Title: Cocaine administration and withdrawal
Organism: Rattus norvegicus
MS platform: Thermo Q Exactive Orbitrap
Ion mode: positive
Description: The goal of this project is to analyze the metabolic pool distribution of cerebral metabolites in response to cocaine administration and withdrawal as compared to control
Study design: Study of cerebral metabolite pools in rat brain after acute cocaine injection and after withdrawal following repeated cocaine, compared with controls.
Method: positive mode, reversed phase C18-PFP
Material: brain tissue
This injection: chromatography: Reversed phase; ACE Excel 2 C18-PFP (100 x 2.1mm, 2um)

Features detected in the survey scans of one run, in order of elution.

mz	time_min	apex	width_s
215.2	1.47	3.0e4	2
92.3	1.47	2.8e4	2
551.1	1.47	6.6e4	3
329.9	1.47	2.8e4	4
89.4	1.48	1.3e5	2
138.2	1.48	8.0e4	2
804.3	1.48	7.4e4	1
819.2	1.48	7.4e4	1
176.2	1.48	7.2e4	3
834.7	1.48	3.6e4	3
83.0	1.48	2.7e4	5
414.5	1.49	4.0e4	2
669.9	1.49	3.5e4	1
667.3	1.49	3.2e4	2
561.6	1.49	6.8e4	3
194.9	1.49	5.2e4	6
564.5	1.49	3.2e4	2
726.0	1.49	3.1e4	4
261.2	1.50	3.6e4	3
297.0	1.50	3.1e4	3
319.0	1.50	2.8e4	3
524.1	1.50	2.7e4	3
322.9	1.51	1.2e5	2
191.3	1.51	6.8e4	3
220.9	1.51	5.6e4	3
380.0	1.51	1.1e5	3
375.2	1.51	5.0e4	2
257.2	1.52	7.7e4	2
255.6	1.52	7.6e4	2
510.1	1.52	7.1e4	2
248.9	1.52	4.5e4	3
205.1	1.53	3.6e4	19
146.2	1.54	4.3e4	3
276.0	1.54	3.0e4	3
289.9	1.54	2.8e4	2
140.1	1.54	3.7e4	2
110.2	1.54	2.9e4	10
178.2	1.55	1.0e5	2
284.0	1.55	4.1e4	2
271.1	1.56	5.8e4	2
237.1	1.56	5.1e4	2
212.1	1.57	1.1e5	2
95.4	1.57	6.7e4	3
310.2	1.57	4.9e4	6
131.2	1.57	3.6e4	16
157.2	1.57	2.9e4	18
194.2	1.57	6.5e4	3
189.1	1.57	4.6e4	4
504.4	1.57	2.9e4	2
243.3	1.58	8.0e4	2
226.2	1.58	5.2e4	2
485.4	1.58	3.7e4	2
190.1	1.58	3.7e4	4
586.3	1.58	3.6e4	6
472.8	1.58	3.3e4	2
456.1	1.59	4.9e4	5
171.1	1.59	3.1e4	20
466.9	1.60	3.5e4	2
170.2	1.60	3.2e4	20
259.1	1.61	4.2e4	2
393.1	1.61	3.6e4	2
203.1	1.61	2.7e4	9
239.1	1.61	4.8e4	2
228.0	1.61	4.5e4	2
92.3	1.61	4.1e4	19
339.2	1.62	6.6e4	2
253.1	1.62	4.3e4	2
186.1	1.63	8.5e4	19
264.1	1.63	7.5e4	2
164.1	1.63	4.9e4	3
80.3	1.63	3.7e4	19
168.1	1.63	9.1e4	2
179.1	1.63	8.9e4	4
215.1	1.63	2.8e4	11
144.2	1.65	4.8e4	3
182.1	1.65	3.0e4	17
298.1	1.66	4.0e4	2
411.9	1.67	5.8e4	2
259.0	1.68	8.1e4	2
523.1	1.68	4.0e4	2
217.2	1.69	8.2e4	3
100.2	1.69	7.2e4	2
213.0	1.69	3.3e4	18
113.2	1.69	2.9e4	20
366.2	1.70	8.8e4	3
149.1	1.70	2.9e4	18
311.2	1.70	2.9e4	2
150.1	1.70	1.2e5	2
413.2	1.70	4.5e4	3
505.8	1.71	3.5e4	2
485.4	1.72	5.2e4	2
551.1	1.72	3.5e4	2
364.1	1.72	2.9e4	15
244.0	1.72	3.7e4	3
95.4	1.73	4.7e4	6
301.0	1.74	7.3e4	2
216.1	1.75	7.9e4	2
346.1	1.75	4.3e4	11
195.1	1.75	8.4e4	23
204.1	1.75	4.0e4	8
